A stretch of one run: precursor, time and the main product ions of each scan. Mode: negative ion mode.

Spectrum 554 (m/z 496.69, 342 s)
418.83   3420
126.91   10000

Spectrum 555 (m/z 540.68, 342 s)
336.86   2177
300.92   3765
298.92   2942
218.99   2705
126.90   10000

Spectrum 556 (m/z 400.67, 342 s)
126.91   10000

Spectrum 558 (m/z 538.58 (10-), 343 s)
1478.95   1102
1386.30   1312
1379.24   1024
1215.69   1312
1128.15   1050
1041.52   1312
542.58   1654
540.58   9658
538.59   5537
536.59   1602
458.66   2888
380.75   1680
378.83   971
378.75   1759
336.86   3779
334.86   1470
301.92   1575
300.92   8032
299.93   2467
298.92   10000
286.74   1575
281.89   1050
126.91   6167
112.00   1050

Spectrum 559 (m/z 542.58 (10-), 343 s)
1394.98   906
1348.67   809
1332.11   1079
1275.99   848
544.58   1503
542.58   4702
540.58   4644
520.02   1156
462.65   1406
460.66   1656
458.66   848
380.75   1830
338.86   1696
338.82   1137
336.86   3179
336.82   1349
301.92   2139
300.92   10000
299.92   828
298.92   6128
286.74   848
278.83   809
242.83   1156
240.83   1349
218.99   1445
126.91   9731

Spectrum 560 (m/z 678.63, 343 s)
420.84   10000
340.91   5220
126.91   5107

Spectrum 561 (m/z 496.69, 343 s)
126.90   10000
123.01   2654
119.05   2585

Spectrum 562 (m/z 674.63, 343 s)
420.84   5957
418.83   4944
336.75   4158
261.00   10000

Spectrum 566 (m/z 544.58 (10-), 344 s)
1471.86   1190
1312.59   1053
544.58   2426
542.58   6362
462.75   1099
462.65   1144
460.76   1853
460.65   2128
382.75   1121
380.84   1213
378.73   961
338.85   1761
336.76   892
301.92   916
300.92   6406
298.92   2380
126.91   10000

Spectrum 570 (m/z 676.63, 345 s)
420.84   4685
340.93   3423
261.02   4055
261.00   10000
181.03   3784
126.90   7837

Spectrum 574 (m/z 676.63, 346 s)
420.84   7603
418.84   8647
378.85   3855
252.75   10000
246.99   4270
238.75   4270
126.90   4062

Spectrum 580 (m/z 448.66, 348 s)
162.84   296
160.84   560
158.85   451
126.91   10000

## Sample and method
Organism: Asparagopsis taxiformis
Instrument: Bruker timsTOF
Study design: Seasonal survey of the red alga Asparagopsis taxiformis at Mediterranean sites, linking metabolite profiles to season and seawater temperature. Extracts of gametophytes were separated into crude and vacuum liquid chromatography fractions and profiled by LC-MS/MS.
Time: Spring
Sampling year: 2023
Material: gametophyte thalli
Sample: month: 4; fractiontype: F'
Study: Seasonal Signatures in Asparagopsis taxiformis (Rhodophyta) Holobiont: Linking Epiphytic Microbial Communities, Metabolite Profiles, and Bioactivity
